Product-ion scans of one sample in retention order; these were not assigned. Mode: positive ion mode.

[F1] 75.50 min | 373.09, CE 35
m/e	Rel. Int.
165.02	178
182.95	294
211.05	434
258.11	214
282.45	153
285.14	117
299.14	480
301.07	1650
302.08	661
303.19	141
312.14	568
313.21	453
314.13	141
315.22	214
325.03	158
327.09	1522
328.21	213
329.16	959
330.13	3579
331.21	459
341.15	140
343.00	767
344.10	201
345.17	4448
346.22	520
355.02	1675
356.25	181
357.20	956
358.14	9999
359.09	1337

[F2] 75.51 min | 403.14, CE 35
m/e	Rel. Int.
342.17	137
343.21	682
344.16	355
356.17	377
357.19	255
371.19	125
373.18	420
374.20	4223
375.18	2457
376.24	100
389.19	9999
390.19	5493
391.22	175

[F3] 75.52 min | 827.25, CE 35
m/e	Rel. Int.
395.17	1323
410.13	497
425.17	9999

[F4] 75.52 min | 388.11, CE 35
m/e	Rel. Int.
324.17	169
327.21	214
341.18	116
342.13	2142
355.22	509
357.08	107
359.19	270
369.24	179
370.19	244
373.13	9999

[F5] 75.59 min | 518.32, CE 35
m/e	Rel. Int.
183.96	9999
500.44	6127

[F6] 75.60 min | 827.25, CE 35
m/e	Rel. Int.
395.18	1132
410.16	736
425.18	9999
781.18	117
808.97	195

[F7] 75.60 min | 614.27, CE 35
m/e	Rel. Int.
176.78	1672
227.60	3076
295.15	1315
306.54	1131
323.05	2359
325.03	1643
330.91	1359
335.08	1355
349.42	2247
355.22	2566
363.92	1891
366.94	4379
369.36	3195
383.47	1161
394.39	1368
419.17	1324
434.14	1654
450.14	1655
455.19	1404
508.49	1199
520.34	4462
526.27	1133
537.12	1256
551.53	2306
552.90	1611
555.63	1827
558.31	3025
567.75	5019
569.36	1730
573.21	1226
578.37	1832
583.73	2851
591.14	4765
596.23	9999
597.21	7670
600.58	2861

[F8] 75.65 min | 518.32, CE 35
m/e	Rel. Int.
184.02	9999
500.39	5927

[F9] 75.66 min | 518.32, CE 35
m/e	Rel. Int.
183.96	9999
184.98	2367
500.48	677
501.44	7724

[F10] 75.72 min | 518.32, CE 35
m/e	Rel. Int.
184.02	9999
500.40	5585

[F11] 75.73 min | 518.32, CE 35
m/e	Rel. Int.
166.12	136
183.95	9999
185.06	1946
500.54	1656
501.41	6201

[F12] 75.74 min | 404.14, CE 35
m/e	Rel. Int.
284.30	129
341.32	121
342.19	508
343.17	715
355.15	435
356.23	409
370.21	157
371.15	158
373.15	2968
374.19	4243
375.20	425
388.16	5346
389.18	9999
390.21	761

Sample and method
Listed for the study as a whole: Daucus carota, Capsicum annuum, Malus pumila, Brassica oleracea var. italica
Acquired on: LTQ-FT (Thermo Fisher Scientific)
Sample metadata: tissue: peeled fruit; organism: Citrus sinensis; isolate: KDRI2022_SE62_KP011
Data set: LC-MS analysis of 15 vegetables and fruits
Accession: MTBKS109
